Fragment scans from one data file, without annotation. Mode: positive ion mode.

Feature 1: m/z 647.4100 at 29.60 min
<418.3479, 0.16>
<419.3712, 0.19>
<499.3580, 0.22>
<500.3422, 0.22>
<515.2932, 0.23>
<518.3349, 0.24>
<526.6588, 0.17>
<527.3616, 0.39>
<528.2126, 0.17>
<529.3896, 0.22>
<530.3552, 0.16>
<531.3435, 0.26>
<532.3859, 0.25>
<533.2747, 0.25>
<602.2717, 0.26>
<603.3384, 0.21>
<611.4453, 0.15>
<628.3770, 1.00>
<629.3183, 0.99>
<630.3116, 0.71>
<637.5104, 0.21>
<638.6777, 0.16>

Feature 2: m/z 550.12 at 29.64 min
<207.1119, 0.17>
<208.1307, 1.00>
<369.1086, 0.10>
<401.1535, 0.07>
<419.2081, 0.12>
<420.1705, 0.10>
<421.2047, 0.10>
<429.1275, 0.07>
<430.1045, 0.09>
<432.3333, 0.10>
<434.3885, 0.08>
<435.3047, 0.07>
<436.3784, 0.16>
<460.2507, 0.07>
<505.2315, 0.07>
<506.2142, 0.09>
<514.3982, 0.09>
<531.2742, 0.48>
<532.2574, 0.45>
<533.2828, 0.15>
<540.1670, 0.07>
<541.0325, 0.09>

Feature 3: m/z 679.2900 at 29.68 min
<426.3488, 0.48>
<457.1469, 0.26>
<507.3247, 0.69>
<508.3613, 0.16>
<516.4464, 0.15>
<517.2559, 0.16>
<527.3768, 0.28>
<531.3143, 0.21>
<549.1992, 0.26>
<550.2844, 0.28>
<563.3480, 0.19>
<565.2814, 0.17>
<588.4487, 0.36>
<597.2754, 0.20>
<634.5294, 0.13>
<635.2239, 0.15>
<636.1100, 0.17>
<643.3239, 0.14>
<660.2603, 1.00>
<661.2831, 0.79>
<662.4695, 0.36>
<669.2053, 0.32>

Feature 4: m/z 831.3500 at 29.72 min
<489.3213, 0.17>
<579.3000, 0.22>
<584.1782, 0.20>
<585.1212, 0.36>
<660.2593, 0.19>
<669.3973, 0.16>
<701.4371, 0.24>
<702.3247, 0.26>
<714.5126, 0.23>
<716.6495, 0.21>
<717.4756, 0.19>
<723.1459, 0.79>
<724.1088, 0.65>
<741.3073, 0.17>
<759.4807, 0.16>
<787.5245, 0.20>
<797.7495, 0.17>
<808.3496, 0.18>
<812.4865, 0.60>
<813.4060, 0.75>
<814.3121, 1.00>
<815.5126, 0.33>

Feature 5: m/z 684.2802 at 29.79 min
<325.0316, 0.16>
<342.1746, 0.23>
<407.2012, 0.60>
<456.3617, 0.16>
<467.1627, 0.23>
<468.2880, 0.18>
<504.2259, 0.27>
<509.3118, 0.19>
<527.2004, 0.87>
<528.3112, 0.40>
<537.1972, 0.21>
<543.1360, 0.22>
<564.2039, 0.22>
<566.3584, 0.22>
<567.5051, 0.30>
<568.3997, 0.22>
<569.3620, 0.28>
<623.1814, 0.24>
<640.3600, 0.18>
<665.3020, 0.68>
<666.3206, 1.00>
<667.2502, 0.57>

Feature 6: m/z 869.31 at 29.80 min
<526.2546, 0.11>
<527.2347, 1.00>
<688.3195, 0.05>
<689.3166, 0.05>
<705.1309, 0.06>
<706.3072, 0.13>
<721.0616, 0.04>
<736.2334, 0.04>
<753.3181, 0.04>
<754.4799, 0.08>
<755.5903, 0.05>
<807.6490, 0.06>
<808.3044, 0.13>
<809.2546, 0.10>
<823.6327, 0.05>
<824.5482, 0.04>
<825.3981, 0.08>
<826.4410, 0.04>
<849.3083, 0.10>
<850.3656, 0.25>
<851.3160, 0.25>
<852.4205, 0.15>

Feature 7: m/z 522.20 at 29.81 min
<180.0961, 0.44>
<321.2739, 0.32>
<359.2771, 0.45>
<394.2752, 0.29>
<401.0469, 0.95>
<402.3310, 0.72>
<408.4624, 0.24>
<431.1743, 0.25>
<441.8572, 0.33>
<461.3382, 0.49>
<462.2662, 0.31>
<463.4998, 0.23>
<466.6574, 0.42>
<477.1449, 0.45>
<478.3693, 0.39>
<493.3065, 0.27>
<503.2304, 0.76>
<504.2077, 1.00>
<505.3686, 0.90>
<506.3241, 0.26>
<512.0137, 0.26>
<514.1684, 0.39>

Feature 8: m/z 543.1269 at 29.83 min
<203.0235, 0.07>
<365.1302, 1.00>
<365.8809, 0.04>
<374.3253, 0.04>
<382.4135, 0.04>
<383.2971, 0.07>
<397.1278, 0.06>
<407.2006, 0.03>
<414.1409, 0.04>
<427.3487, 0.05>
<428.4032, 0.03>
<431.3691, 0.05>
<446.2114, 0.05>
<454.1225, 0.04>
<484.1876, 0.10>
<485.4150, 0.04>
<510.5503, 0.04>
<526.2634, 0.16>
<527.4254, 0.25>
<528.4391, 0.28>
<529.2119, 0.09>
<536.9174, 0.06>

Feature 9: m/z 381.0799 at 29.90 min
<156.1625, 0.08>
<170.1387, 0.08>
<180.1630, 0.22>
<201.0256, 0.58>
<202.0668, 1.00>
<234.0938, 0.09>
<264.1795, 0.14>
<267.2167, 0.18>
<291.3454, 0.32>
<296.2514, 0.22>
<297.1741, 0.14>
<299.2122, 0.11>
<313.7546, 0.09>
<321.3352, 0.14>
<336.1659, 0.17>
<344.3802, 0.12>
<353.9882, 0.08>
<362.1638, 0.89>
<363.1999, 0.78>
<364.2174, 0.29>
<370.9365, 0.12>
<372.2721, 0.44>

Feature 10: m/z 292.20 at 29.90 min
<118.0770, 0.88>
<176.1898, 0.35>
<204.0883, 0.20>
<205.1713, 0.14>
<220.1290, 0.16>
<222.1233, 0.67>
<225.1776, 0.73>
<226.0308, 0.21>
<231.1077, 0.27>
<232.2237, 0.17>
<245.3017, 0.17>
<246.2587, 0.20>
<247.2453, 0.40>
<248.1771, 0.31>
<249.1955, 0.44>
<256.0250, 0.14>
<263.2783, 0.13>
<264.2398, 0.16>
<273.2203, 0.89>
<274.1194, 1.00>
<275.2065, 0.93>
<276.2930, 0.35>

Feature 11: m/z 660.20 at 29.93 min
<407.0273, 0.39>
<467.0288, 0.20>
<479.3447, 0.14>
<498.2687, 0.19>
<513.4592, 0.23>
<527.1420, 0.19>
<528.2335, 0.16>
<530.3014, 0.18>
<531.2571, 0.18>
<532.3229, 0.15>
<539.1404, 0.23>
<544.4926, 0.18>
<598.3141, 0.14>
<599.2343, 0.35>
<600.4100, 0.23>
<615.3285, 0.17>
<616.3499, 0.24>
<617.4197, 0.16>
<641.3082, 0.72>
<642.3875, 1.00>
<643.2968, 0.57>
<644.3409, 0.15>

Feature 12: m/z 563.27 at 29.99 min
<220.2193, 0.19>
<391.2583, 0.19>
<400.2705, 0.22>
<416.2270, 0.26>
<431.2442, 0.15>
<433.3279, 0.23>
<434.4543, 0.13>
<435.3853, 0.20>
<445.3056, 0.29>
<447.3269, 0.41>
<449.3355, 0.18>
<492.4565, 0.19>
<502.3368, 0.16>
<518.3546, 0.17>
<519.2516, 0.34>
<533.3517, 0.14>
<544.2922, 0.88>
<545.2992, 1.00>
<546.2244, 0.88>
<547.2902, 0.14>
<553.2430, 0.33>
<554.1630, 0.22>

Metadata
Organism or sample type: Bacillus
Mass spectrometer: LTQ FT
Preparation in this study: Bacterial colonies on agar sampled directly by nanospray desorption electrospray ionisation (nanoDESI) MS/MS on an LTQ FT instrument.
Method: nanoDESI LTQ FT
Material: bacterial colony
Data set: MS/MS networking guided analysis of molecule and gene cluster families - Figure 1
MassIVE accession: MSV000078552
